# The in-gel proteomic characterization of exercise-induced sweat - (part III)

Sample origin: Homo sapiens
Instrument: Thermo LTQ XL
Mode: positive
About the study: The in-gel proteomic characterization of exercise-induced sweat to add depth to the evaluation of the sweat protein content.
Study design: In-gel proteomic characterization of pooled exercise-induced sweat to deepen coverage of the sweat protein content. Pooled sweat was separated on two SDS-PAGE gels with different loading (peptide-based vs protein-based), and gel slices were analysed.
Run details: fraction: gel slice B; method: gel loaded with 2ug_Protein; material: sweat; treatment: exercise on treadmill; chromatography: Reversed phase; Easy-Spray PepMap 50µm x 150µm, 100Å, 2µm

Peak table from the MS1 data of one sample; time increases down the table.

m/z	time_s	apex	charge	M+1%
910.750	2364	2.2e4	-	-
1137.286	2364	2.1e4	-	-
835.445	2373	8.8e5	2	73
849.462	2373	4.3e4	-	-
605.304	2373	2.8e4	2	66
903.184	2373	2.6e4	-	-
1204.911	2373	2.5e4	-	-
703.338	2373	2.4e4	-	-
728.796	2373	2.2e4	-	-
1137.535	2373	2.1e4	-	-
828.185	2381	3.0e4	-	-
840.442	2381	2.2e4	-	-
739.377	2381	2.0e4	-	-
673.828	2389	2.0e4	-	-
961.259	2397	7.7e4	1	80
787.401	2397	3.5e4	3	101
909.995	2397	3.0e4	-	-
767.065	2397	2.4e4	-	-
1203.575	2397	2.4e4	-	-
663.381	2397	2.2e4	-	-
711.340	2397	2.1e4	-	-
779.443	2397	2.0e4	-	-
878.436	2406	1.2e5	-	-
888.801	2406	7.2e4	-	-
888.133	2406	3.8e4	-	-
747.717	2406	3.0e4	-	-
677.353	2406	2.4e4	-	-
922.482	2406	2.3e4	-	-
994.468	2406	2.2e4	-	-
965.459	2406	2.2e4	-	-
995.262	2414	2.6e4	-	-
1117.047	2414	2.0e4	2	136
737.705	2422	3.7e5	3	109
789.410	2422	9.9e4	2	79
962.060	2422	7.1e4	-	-
1204.244	2422	4.3e4	-	-
903.433	2422	3.9e4	-	-
1091.549	2422	3.0e4	1	43
896.440	2422	2.4e4	-	-
783.866	2422	2.3e4	-	-
1113.555	2422	2.1e4	2	90
991.661	2422	2.1e4	-	-
1202.076	2422	1.9e4	-	-
961.461	2431	1.3e5	1	31
779.368	2431	8.4e4	1	38
1106.055	2431	7.6e4	2	118
1081.509	2431	6.0e4	2	82
879.440	2431	5.0e4	1	31
991.520	2431	4.9e4	1	65
747.049	2431	4.5e4	3	92
1204.578	2431	4.4e4	1	70
903.828	2431	4.3e4	-	-
904.431	2431	4.1e4	-	-
994.662	2431	3.2e4	-	-
766.735	2431	3.2e4	-	-
904.028	2431	2.9e4	-	-
767.396	2431	2.8e4	3	105
551.256	2431	2.4e4	-	-
677.397	2431	2.1e4	-	-
1137.784	2431	1.9e4	-	-
742.377	2439	2.5e5	3	98
961.660	2439	1.4e5	-	-
961.860	2439	9.5e4	-	-
732.030	2439	3.8e4	3	72
903.629	2439	3.1e4	-	-
959.820	2439	2.7e4	-	-
1120.562	2439	2.6e4	1	74
1133.780	2439	2.5e4	-	-
791.439	2439	2.5e4	-	-
1142.592	2439	2.5e4	-	-
1105.562	2439	2.4e4	-	-
1220.591	2439	2.4e4	1	56
995.064	2439	2.4e4	-	-
560.784	2439	2.4e4	-	-
832.439	2447	3.3e5	-	-
832.690	2447	1.9e5	-	-
832.940	2447	9.7e4	-	-
833.191	2447	4.6e4	-	-
904.229	2447	3.1e4	-	-
637.297	2447	2.7e4	-	-
1113.062	2447	2.7e4	1	70
1024.541	2447	2.7e4	-	-
1058.579	2447	2.6e4	-	-
756.148	2447	2.1e4	-	-
1045.563	2447	2.1e4	-	-
836.193	2455	3.2e5	-	-
836.443	2455	1.6e5	-	-
949.468	2455	9.6e4	-	-
836.692	2455	7.2e4	-	-
658.956	2455	3.8e4	3	172
1002.537	2455	2.9e4	-	-
836.943	2455	2.7e4	-	-
988.275	2455	2.3e4	-	-
758.415	2455	2.3e4	-	-
756.723	2455	2.0e4	-	-
744.741	2455	1.9e4	-	-
762.729	2464	8.4e4	-	-
651.860	2464	6.2e4	-	-
827.935	2464	5.3e4	-	-
992.060	2464	4.2e4	-	-
665.868	2464	3.3e4	-	-
992.260	2464	2.9e4	-	-
756.056	2464	2.7e4	-	-
892.477	2464	2.6e4	-	-
710.837	2464	2.4e4	1	65
903.685	2464	2.0e4	-	-
911.446	2464	1.9e4	-	-
1203.910	2472	3.9e4	-	-
991.859	2472	3.3e4	-	-
887.003	2472	2.8e4	-	-
783.402	2472	2.3e4	-	-
850.915	2480	1.0e5	-	-
850.664	2480	9.1e4	2	56
850.415	2480	4.4e4	-	-
851.416	2480	4.1e4	-	-
698.595	2489	5.8e4	-	-
953.470	2489	4.3e4	-	-
840.192	2489	3.9e4	-	-
953.803	2489	3.6e4	-	-
883.893	2489	3.5e4	1	66
652.683	2489	3.3e4	-	-
747.867	2489	3.1e4	1	69
1046.495	2489	1.9e4	-	-
971.471	2497	9.1e4	1	26
872.809	2497	3.7e4	-	-
1090.510	2497	2.6e4	-	-
873.009	2497	2.4e4	-	-
871.775	2497	2.4e4	-	-
978.019	2505	5.2e4	2	141
971.973	2505	4.5e4	-	-
909.402	2505	4.4e4	2	61
891.404	2505	2.9e4	2	63
886.502	2505	2.6e4	-	-
889.134	2505	2.5e4	-	-
951.029	2505	2.0e4	-	-
897.910	2514	6.8e5	2	97
847.417	2514	5.8e4	-	-
784.362	2514	4.9e4	-	-
884.393	2514	4.1e4	2	57
890.471	2514	3.1e4	1	50
829.380	2514	3.0e4	2	97
748.367	2514	3.0e4	2	70
924.100	2514	2.9e4	-	-
992.117	2514	2.9e4	3	149
836.492	2514	2.5e4	-	-
1114.592	2514	2.2e4	-	-
784.117	2514	2.1e4	-	-
753.524	2514	2.1e4	-	-
740.898	2522	2.9e4	2	45
979.490	2522	2.2e4	2	75
970.970	2531	9.8e4	-	-
694.344	2531	7.5e4	-	-
739.870	2531	5.0e4	2	107
908.901	2531	4.2e4	-	-
1088.007	2531	4.0e4	2	120
815.411	2531	3.3e4	2	97
1184.627	2531	2.9e4	-	-
890.902	2531	2.7e4	1	67
900.415	2531	2.5e4	-	-
953.136	2531	2.3e4	-	-
1104.558	2531	2.0e4	-	-
916.884	2531	2.0e4	2	88
777.388	2539	5.3e4	1	45
1024.021	2548	3.7e4	2	132
1071.545	2548	2.0e4	1	60
1096.505	2556	2.6e4	1	47
839.218	2564	4.3e4	-	-
994.864	2564	3.5e4	-	-
963.468	2581	5.2e4	-	-
1313.251	2581	2.6e4	-	-
671.820	2581	2.4e4	-	-
873.209	2581	2.0e4	-	-
1247.332	2589	2.2e4	-	-
657.234	2598	3.2e4	1	28
366.139	2614	2.5e4	-	-
901.866	2623	4.5e5	-	-
902.066	2623	4.4e5	-	-
901.665	2623	3.4e5	-	-
902.267	2623	2.5e5	-	-
904.668	2623	1.9e5	-	-
904.868	2623	1.8e5	-	-
902.465	2623	1.7e5	-	-
901.465	2623	1.4e5	-	-
905.066	2623	1.3e5	-	-
1127.331	2623	8.7e4	-	-
905.465	2623	6.7e4	-	-
899.062	2623	5.4e4	-	-
899.263	2623	5.4e4	-	-
898.863	2623	4.9e4	-	-
898.461	2623	4.8e4	1	72
837.092	2623	4.3e4	-	-
898.661	2623	4.3e4	-	-
898.261	2623	3.9e4	-	-
1130.582	2623	3.2e4	1	49
1127.829	2623	3.1e4	-	-
909.466	2631	4.0e4	1	65
998.964	2631	4.0e4	2	129
987.929	2631	2.5e4	2	105
1027.908	2640	6.5e4	2	137
1055.505	2640	4.1e4	1	55
